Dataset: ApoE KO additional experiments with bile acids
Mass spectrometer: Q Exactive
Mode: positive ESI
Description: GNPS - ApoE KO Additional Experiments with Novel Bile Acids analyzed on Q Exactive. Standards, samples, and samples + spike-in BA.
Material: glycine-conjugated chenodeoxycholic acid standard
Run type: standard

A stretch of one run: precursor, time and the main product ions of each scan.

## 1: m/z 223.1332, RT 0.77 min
mz,RelativeIntensity
69.0344,31
81.0707,27
84.9603,47
93.0707,25
95.0865,29
99.0448,44
107.0858,74
135.1168,34
149.0964,69
159.1172,25
163.1120,47
199.9974,28
212.9151,30
223.1314,100

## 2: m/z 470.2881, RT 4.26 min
mz,RelativeIntensity
77.9044,6
80.9486,42
82.9457,14
211.9521,5
292.1808,5
404.7605,6
446.3214,6
452.2765,64
470.2879,100

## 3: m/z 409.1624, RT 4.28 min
mz,RelativeIntensity
80.9485,55
82.9455,15
85.8973,3
112.1258,3
308.7628,5
310.7597,11
405.7536,4
409.1628,100

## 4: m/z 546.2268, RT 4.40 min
mz,RelativeIntensity
66.9716,5
68.0706,5
80.9484,62
82.9456,27
166.1366,5
178.0294,6
195.1051,7
310.7596,8
488.2721,10
505.2453,10
510.2490,27
533.8442,7
546.2264,100

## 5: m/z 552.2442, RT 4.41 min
mz,RelativeIntensity
66.0778,2
74.9343,3
79.9920,3
80.9486,23
82.9454,9
494.2860,100
552.2419,9

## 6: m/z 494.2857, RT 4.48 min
mz,RelativeIntensity
80.9485,44
82.9457,18
107.9221,3
108.1385,3
195.9984,4
282.0964,4
311.3077,4
463.5071,4
494.2862,100

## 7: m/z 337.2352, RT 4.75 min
mz,RelativeIntensity
69.0707,1
74.0302,2
80.9485,22
82.9454,6
89.9306,2
98.0595,2
154.1902,2
182.0811,20
196.1122,27
250.0140,2
279.1202,3
281.0449,2
290.8363,4
337.2347,100

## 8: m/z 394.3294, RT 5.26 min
mz,RelativeIntensity
64.9783,1
69.0707,1
80.9485,26
82.9456,11
90.9216,1
90.9769,2
208.8907,2
218.9166,1
323.3820,1
367.2644,1
394.3292,100

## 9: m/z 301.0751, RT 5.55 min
mz,RelativeIntensity
80.9486,9
82.9458,18
136.1124,19
162.1280,19
175.0348,23
184.8899,23
234.8850,7
254.1910,9
259.1316,7
271.2180,24
299.2113,9
301.0753,100

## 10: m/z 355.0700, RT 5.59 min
mz,RelativeIntensity
73.0476,18
80.9485,7
82.9455,19
90.9773,16
91.0580,100
97.1017,6
114.0737,21
123.0422,6
268.9784,13
285.0097,42
303.0204,22
308.9002,29
331.9159,7
355.0702,46

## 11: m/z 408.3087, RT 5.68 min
mz,RelativeIntensity
81.0192,100
94.0269,35
108.0424,8
122.0579,7
136.0733,9
150.0889,12
164.1047,13
178.1205,12
192.1360,9
206.1519,13
221.1753,12
236.1624,18
250.1778,71
266.1731,18

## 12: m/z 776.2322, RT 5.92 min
mz,RelativeIntensity
73.0476,19
91.0580,100
114.0737,19
167.0556,37
223.0637,34
225.0430,27
285.0098,46
299.0619,92
303.0202,16
355.0702,95
359.0287,55
371.1017,32
373.0805,24
429.0893,21
